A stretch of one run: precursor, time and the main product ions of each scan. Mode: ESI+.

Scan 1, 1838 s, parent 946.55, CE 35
305.23 3
405.85 6
406.62 4
423.25 19
424.31 30
425.39 8
441.31 29
442.39 35
443.49 7
459.89 3
581.39 8
582.34 15
583.38 5
598.66 2
599.44 29
600.27 68
601.35 23
605.06 7
606.06 11
607.18 5
617.06 25
618.02 34
619.04 14
635.28 8
636.00 8
763.10 2
764.27 4
768.85 2
780.17 3
781.23 4
782.10 10
782.97 2
797.20 21
798.20 100
799.20 40
800.21 3

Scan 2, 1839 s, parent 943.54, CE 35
405.40 7
423.31 48
441.33 53
458.83 3
581.39 17
599.25 85
599.87 2
605.11 15
616.94 50
634.91 10
763.03 3
767.12 2
780.98 4
797.13 100

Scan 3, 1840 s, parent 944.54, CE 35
305.25 3
351.22 3
365.32 2
383.21 3
405.38 7
423.30 42
424.33 10
441.29 62
442.34 12
459.31 2
581.40 18
582.42 7
599.26 91
600.40 19
605.04 12
606.11 3
616.42 5
617.11 48
618.20 9
635.00 14
763.03 5
767.16 3
780.90 7
797.12 100
798.24 31

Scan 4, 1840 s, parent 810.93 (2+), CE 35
308.32 4
538.31 2
666.06 17
667.00 4
680.12 58
681.14 12
722.74 17
723.69 6
727.76 5
736.65 100
737.60 18
780.05 2
788.17 18
789.20 3
793.57 10
994.62 5
995.65 2
1065.61 10
1066.58 6
1067.61 2
1164.64 19
1165.62 12
1166.62 4
1221.55 10
1222.62 6
1223.63 4

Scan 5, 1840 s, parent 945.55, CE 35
365.46 3
383.51 3
405.51 5
406.43 4
423.38 35
424.39 21
425.35 2
441.26 56
442.32 18
443.33 2
458.98 8
460.01 2
570.45 2
581.34 12
582.49 7
583.46 3
599.26 85
600.28 38
601.27 6
605.14 11
606.17 6
616.44 9
617.15 53
618.11 19
635.00 11
636.11 3
727.05 2
762.86 2
764.27 2
767.04 2
778.91 2
780.95 9
782.16 4
797.18 100
798.17 55
799.26 12

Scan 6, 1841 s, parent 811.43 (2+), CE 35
308.24 3
657.70 2
666.17 14
667.14 4
680.15 52
681.08 13
722.67 17
723.65 3
727.76 5
736.67 100
737.63 22
780.20 2
788.17 14
789.17 4
793.18 7
794.11 8
994.70 4
995.72 3
1065.61 9
1066.62 4
1164.65 19
1165.64 11
1166.59 6
1221.62 10
1222.64 6
1359.71 3

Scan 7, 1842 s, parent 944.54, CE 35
305.22 2
323.16 3
351.13 3
379.40 3
405.38 6
423.37 39
424.49 9
441.26 59
442.39 15
458.99 3
581.47 14
582.41 5
599.25 71
600.26 18
605.14 11
606.10 5
616.38 7
617.03 33
618.20 9
635.00 7
636.17 3
781.07 5
782.06 2
797.13 100
798.19 28

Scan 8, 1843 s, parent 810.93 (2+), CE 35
308.21 2
439.11 3
666.09 15
667.14 4
679.50 2
680.14 58
681.23 8
722.61 13
723.56 3
727.78 5
736.67 100
737.54 18
779.33 2
788.20 14
789.17 5
792.88 4
793.63 5
794.48 3
994.38 4
1065.56 8
1066.72 5
1164.58 19
1165.66 15
1166.71 4
1221.65 7
1222.60 6

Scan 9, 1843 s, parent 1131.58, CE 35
365.29 8
377.29 43
405.43 20
407.04 16
423.51 82
441.51 44
451.47 9
453.57 14
511.74 49
533.50 6
569.56 15
581.37 100
587.30 6
598.84 44
641.09 21
669.09 5
671.71 5
675.02 14
705.13 5
719.35 16
816.51 10
828.14 19
846.87 17
865.37 44
914.51 7
935.06 7
953.03 12
964.62 29
966.15 9
1010.28 45
1032.86 22
1069.51 44
1080.71 5
1084.83 9
1096.36 6
1099.00 10

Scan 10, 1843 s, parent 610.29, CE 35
174.22 2
192.18 2
195.10 15
236.25 11
348.26 3
365.26 14
366.33 6
368.32 7
395.19 4
396.37 6
397.33 100
398.32 27
399.36 4
413.19 2
434.25 3
436.26 11
437.36 3
448.24 91
449.24 19
450.40 3
577.31 24
578.38 7
591.46 4
592.29 4
593.29 2

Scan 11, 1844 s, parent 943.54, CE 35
311.56 3
351.29 3
363.40 3
365.37 4
379.30 2
383.39 3
405.28 16
421.55 7
423.40 56
424.62 3
439.41 3
441.28 47
442.18 2
458.70 2
569.47 5
581.36 24
582.28 3
598.64 9
599.31 80
604.64 7
605.25 8
617.03 63
634.40 5
635.23 4
767.19 5
797.21 100
889.63 5
917.46 4

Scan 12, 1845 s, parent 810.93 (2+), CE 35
308.22 5
439.31 3
456.43 3
538.17 3
665.90 24
666.58 26
671.29 4
679.83 69
680.62 69
681.59 4
714.63 3
722.64 21
723.48 8
727.74 13
728.35 4
736.34 100
736.94 69
737.62 45
780.30 3
788.12 23
788.98 9
793.17 11
794.03 8
994.48 11
995.61 5
1037.55 3
1065.60 14
1066.63 9
1067.60 4
1164.64 31
1165.58 18
1166.66 8
1221.65 15
1222.68 9
1223.73 5
1358.75 3

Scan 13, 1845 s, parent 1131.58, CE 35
343.03 3
373.47 7
405.40 5
407.01 6
423.49 21
424.55 6
447.14 3
493.38 3
505.50 7
579.32 8
581.46 51
587.09 33
599.25 7
621.36 5
653.31 4
669.11 10
675.48 12
718.38 6
829.67 6
846.63 9
864.62 9
923.17 22
929.47 12
966.69 14
1000.49 11
1009.23 100
1055.05 3
1060.70 13
1065.73 33
1079.53 3
1083.17 8
1085.72 14
1088.25 12
1097.93 10
1106.73 33
1120.30 5

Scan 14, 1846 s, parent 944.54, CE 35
365.24 3
405.44 5
423.44 47
424.34 14
441.29 47
442.31 9
458.92 5
581.31 12
582.43 6
599.27 97
600.36 21
605.14 10
616.98 47
617.95 7
635.03 11
762.89 3
778.98 2
780.99 7
797.05 100
798.19 23
917.14 3

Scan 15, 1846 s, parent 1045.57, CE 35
325.29 4
337.10 5
338.98 4
351.12 3
365.45 15
374.99 7
403.59 3
405.51 14
421.23 2
423.41 69
439.00 2
440.46 5
465.34 3
483.48 17
490.33 3
525.34 5
551.49 6
563.42 3
569.35 3
581.42 100
587.18 7
599.32 23
617.22 4
623.02 5
641.50 13
699.27 3
707.28 3
718.96 14
745.27 4
763.11 2
778.96 3
803.14 3
834.51 5
857.28 3
899.13 62
984.41 3

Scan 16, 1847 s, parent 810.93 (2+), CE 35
308.27 4
421.37 3
439.23 4
456.30 4
538.31 3
555.36 3
609.47 2
657.38 2
665.86 15
666.63 17
671.15 4
680.13 92
681.11 17
714.44 3
722.70 27
723.65 6
727.78 5
728.55 5
736.38 100
737.07 96
738.13 10
780.46 6
788.16 20
789.10 11
792.88 8
793.60 17
994.58 10
995.58 6
1065.54 13
1066.54 10
1164.59 35
1165.56 20
1166.60 6
1221.55 14
1222.65 8
1223.72 4

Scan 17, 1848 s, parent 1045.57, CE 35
335.29 3
356.80 2
363.44 5
365.31 3
375.91 3
381.49 3
405.49 22
417.57 3
421.46 5
423.35 92
431.06 2
441.72 3
477.43 3
483.44 24
551.36 4
581.53 100
599.14 40
617.01 4
623.68 8
641.37 18
653.16 3
693.95 7
706.86 6
718.90 11
737.20 3
749.47 5
760.66 4
779.11 16
889.43 3
898.92 64
899.54 28
907.73 5
955.96 3
966.94 15
996.54 2
1015.79 2

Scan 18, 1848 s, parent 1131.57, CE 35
389.19 9
405.31 47
423.44 39
429.06 11
511.55 14
514.30 21
571.11 8
581.36 57
589.49 51
599.26 21
687.25 22
810.48 28
811.76 73
834.64 18
847.26 5
949.54 13
953.19 16
967.10 6
1008.93 100
1010.65 67
1034.19 12
1071.21 16
1099.54 39

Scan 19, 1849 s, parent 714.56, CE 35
516.46 4
534.48 19
573.48 8
574.56 3
695.82 8
696.43 100
697.42 3

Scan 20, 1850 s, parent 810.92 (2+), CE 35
308.32 3
421.42 2
439.29 5
456.22 4
533.41 2
665.98 22
666.81 8
671.08 3
679.86 44
680.59 42
681.50 6
682.64 3
722.70 24
723.71 3
727.84 8
728.67 3
736.47 100
737.10 82
738.03 10
780.79 2
788.18 22
789.16 4
793.25 9
793.93 8
795.07 2
994.55 5
995.55 4
1065.52 11
1066.66 5
1067.60 4
1164.65 25
1165.55 13
1166.66 5
1221.64 12
1222.76 10
1223.78 2

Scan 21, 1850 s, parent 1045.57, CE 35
365.51 13
383.19 3
405.19 11
417.43 6
421.46 4
423.29 86
424.62 9
439.58 3
441.17 6
465.17 4
483.41 11
511.44 3
551.13 4
551.84 7
569.24 4
581.37 88
598.90 4
599.60 14
617.86 5
623.22 4
641.12 9
655.38 5
669.16 16
701.72 3
706.87 10
709.40 5
717.97 7
719.02 11
744.91 4
779.05 7
810.44 6
860.82 7
881.29 9
899.06 100
928.48 3
1014.77 20

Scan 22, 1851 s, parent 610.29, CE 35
174.19 3
192.18 3
195.07 15
224.17 2
236.14 8
348.29 3
365.29 11
366.28 5
368.29 12
369.23 2
395.23 4
396.26 4
397.31 90
398.33 24
399.37 4
434.25 3
436.29 10
437.27 3
448.27 100
449.33 21
450.31 3
577.29 23
578.37 9
592.44 2
593.37 3

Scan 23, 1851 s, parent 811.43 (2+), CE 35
308.26 8
421.33 3
439.15 5
538.43 2
665.86 10
666.46 10
667.21 4
671.31 3
672.34 2
679.83 43
680.57 50
681.49 9
722.64 33
723.66 7
727.69 10
736.41 100
737.16 88
738.11 10
780.52 4
788.17 22
789.10 11
793.61 18
794.76 4
994.54 4
995.64 4
1065.60 12
1066.48 9
1067.74 3
1136.63 3
1164.66 31
1165.57 16
1166.58 10
1181.69 3
1221.63 7
1222.73 9
1223.68 4

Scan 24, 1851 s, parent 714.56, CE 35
516.59 3
534.46 12
551.96 2
573.49 7
574.63 2
696.38 100
697.40 2

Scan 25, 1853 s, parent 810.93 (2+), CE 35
308.15 3
439.06 2
538.29 2
666.12 20
667.03 4
680.11 66
681.17 14
722.67 15
723.77 3
727.45 4
728.16 4
736.70 100
737.66 16
788.14 16
789.08 3
792.85 3
793.45 4
794.05 3
994.57 4
995.67 3
1065.56 8
1066.50 6
1164.61 17
1165.63 11
1166.67 3
1221.66 8
1222.74 7

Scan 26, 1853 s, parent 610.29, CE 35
174.22 3
192.18 3
195.16 14
196.15 3
224.26 3
236.27 12
336.24 2
365.26 14
366.37 4
368.26 14
369.32 3
380.43 3
381.38 2
395.39 4
396.51 8
397.32 100
398.29 25
399.37 5
413.34 2
434.24 3
436.38 13
437.37 3
448.27 100
449.29 23
450.40 5
577.36 24
578.40 7
579.52 2
592.39 6

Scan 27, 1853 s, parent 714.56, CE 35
516.66 3
534.37 19
573.51 9
696.38 100
697.37 3

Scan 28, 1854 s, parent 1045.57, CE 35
309.41 2
365.46 6
392.83 3
405.36 21
423.41 100
424.37 3
441.24 4
485.83 2
493.17 2
511.17 13
533.40 4
551.01 4
581.35 94
586.93 16
598.94 28
616.90 4
641.21 3
669.22 15
683.40 3
718.83 20
763.17 5
778.98 4
802.80 2
837.07 3
879.85 2
898.46 15
899.28 54
952.47 2
967.06 6
1026.50 2

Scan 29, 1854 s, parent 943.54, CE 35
351.31 6
406.20 7
411.52 6
419.32 7
421.41 4
423.51 49
424.28 8
439.71 4
440.71 9
441.45 55
442.20 6
458.58 6
459.98 5
465.16 3
497.42 8
513.46 4
545.52 6
549.53 4
581.23 19
582.44 5
599.35 100
603.49 5
605.21 16
611.26 4
617.07 43
634.59 4
651.58 11
761.17 4
780.99 7
781.72 6
796.75 31
797.35 54
798.32 6
831.34 3
878.44 6
908.73 7

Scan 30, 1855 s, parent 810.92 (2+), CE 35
657.53 3
666.15 27
667.07 2
680.10 58
681.11 10
722.73 17
723.61 4
728.01 6
736.61 100
737.70 16
788.17 14
789.09 5
792.88 2
793.67 9
994.49 4
995.56 2
1065.60 5
1066.64 4
1164.63 19
1165.63 12
1166.65 4
1221.65 11
1222.73 5

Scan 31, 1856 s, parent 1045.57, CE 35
365.34 4
405.39 17
423.47 100
441.46 6
453.15 3
493.35 2
511.34 8
545.62 2
580.85 6
581.46 81
587.00 5
599.03 18
599.64 9
617.41 8
651.34 3
668.84 3
669.45 6
686.98 3
701.40 4
707.19 5
718.78 10
736.48 4
737.20 4
763.32 5
779.11 8
851.08 3
898.48 6
899.29 62
962.20 5
1008.48 5
1030.29 5

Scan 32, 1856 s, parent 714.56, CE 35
516.38 3
534.51 16
573.43 5
574.62 2
696.41 100
697.36 3

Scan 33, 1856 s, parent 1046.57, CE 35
323.27 2
365.44 5
405.40 14
406.34 6
419.40 3
421.50 3
423.35 82
424.38 15
441.20 4
441.85 2
459.39 2
510.51 5
511.33 13
568.89 3
581.34 90
582.35 18
587.30 4
599.15 35
600.12 12
604.94 2
616.46 3
617.44 3
669.24 12
670.38 5
701.16 2
706.64 5
717.99 3
718.99 19
736.92 3
762.66 3
763.31 3
764.19 4
779.02 2
883.08 3
899.08 100
900.25 15

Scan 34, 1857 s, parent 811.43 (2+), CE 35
308.29 6
421.32 3
439.31 2
456.29 3
538.33 5
657.90 3
666.17 35
667.08 8
671.12 5
679.92 70
680.67 51
722.45 14
723.16 18
727.76 10
728.54 3
729.29 2
736.37 100
737.12 100
738.11 11
780.35 4
788.24 24
789.16 9
792.78 2
793.49 9
994.54 8
995.46 3
1037.66 3
1065.62 16
1066.71 6
1067.63 3
1164.60 26
1165.61 19
1166.68 7
1221.62 15
1222.62 10
1223.70 4

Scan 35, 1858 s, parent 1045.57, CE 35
309.30 2
363.54 4
365.38 5
373.35 3
403.39 2
405.47 29
407.43 4
421.65 3
423.43 100
441.16 15
493.45 4
511.44 16
560.76 2
563.51 2
581.32 99
587.46 4
599.15 33
617.52 6
669.26 18
669.94 2
704.97 2
706.98 3
708.96 2
718.28 5
719.15 11
763.20 3
779.09 3
899.08 100
997.61 9

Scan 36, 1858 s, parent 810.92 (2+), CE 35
421.37 2
538.34 2
658.13 3
666.24 19
667.09 4
680.11 71
681.09 15
722.64 15
723.67 6
727.59 6
736.59 100
737.62 15
738.57 3
787.33 2
788.03 8
788.71 4
793.19 11
793.95 3
794.69 3
994.65 6
1065.52 6
1066.60 4
1067.43 2
1164.64 23
1165.57 11
1166.61 3
1221.78 12
1222.68 7
1223.59 3

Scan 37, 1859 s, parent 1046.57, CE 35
393.51 3
405.27 15
406.43 6
423.39 98
424.50 24
441.08 7
484.54 5
493.56 3
511.19 13
512.41 3
569.49 4
581.32 97
582.40 19
586.98 4
599.29 36
600.33 6
616.58 3
617.37 6
669.18 22
670.27 3
686.22 3
687.24 3
707.05 6
718.85 17
719.77 3
736.87 3
744.65 3
761.07 3
762.84 6
763.58 3
778.99 2
866.82 3
869.01 2
882.89 5
899.04 100
900.09 27

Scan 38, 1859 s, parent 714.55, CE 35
534.41 17
573.49 7
574.50 2
696.44 100
697.43 4

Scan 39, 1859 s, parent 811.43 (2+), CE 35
308.34 3
439.12 2
456.28 5
538.34 4
666.11 20
667.12 3
671.34 2
672.03 3
680.12 83
681.04 14
681.95 4
691.29 4
713.56 2
722.44 14
723.11 8
728.06 12
736.43 100
737.08 68
738.08 9
740.59 2
788.15 22
789.01 12
792.97 8
793.76 9
794.75 4
795.54 3
994.49 9
1065.67 14
1066.76 7
1137.67 2
1164.58 25
1165.68 16
1166.69 7
1221.72 11
1222.77 11
1359.90 3

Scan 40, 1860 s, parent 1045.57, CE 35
365.37 6
403.43 2
405.37 24
421.09 2
423.45 100
424.24 3
441.41 6
457.18 3
484.58 2
489.44 2
493.34 7
511.31 15
545.51 3
581.35 86
582.28 4
598.82 5
599.47 27
616.99 2
639.45 3
651.61 2
669.34 15
687.14 6
691.34 3
701.49 4
707.23 8
718.19 8
719.19 16
763.09 5
899.12 76
911.79 4
959.62 2
983.55 2

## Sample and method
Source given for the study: Glycine max
MS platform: LTQ-FT (Thermo Fisher Scientific)
Sample: tissue: green seed; organism: Glycine max; cultivar: Kamogawashichiri
Title: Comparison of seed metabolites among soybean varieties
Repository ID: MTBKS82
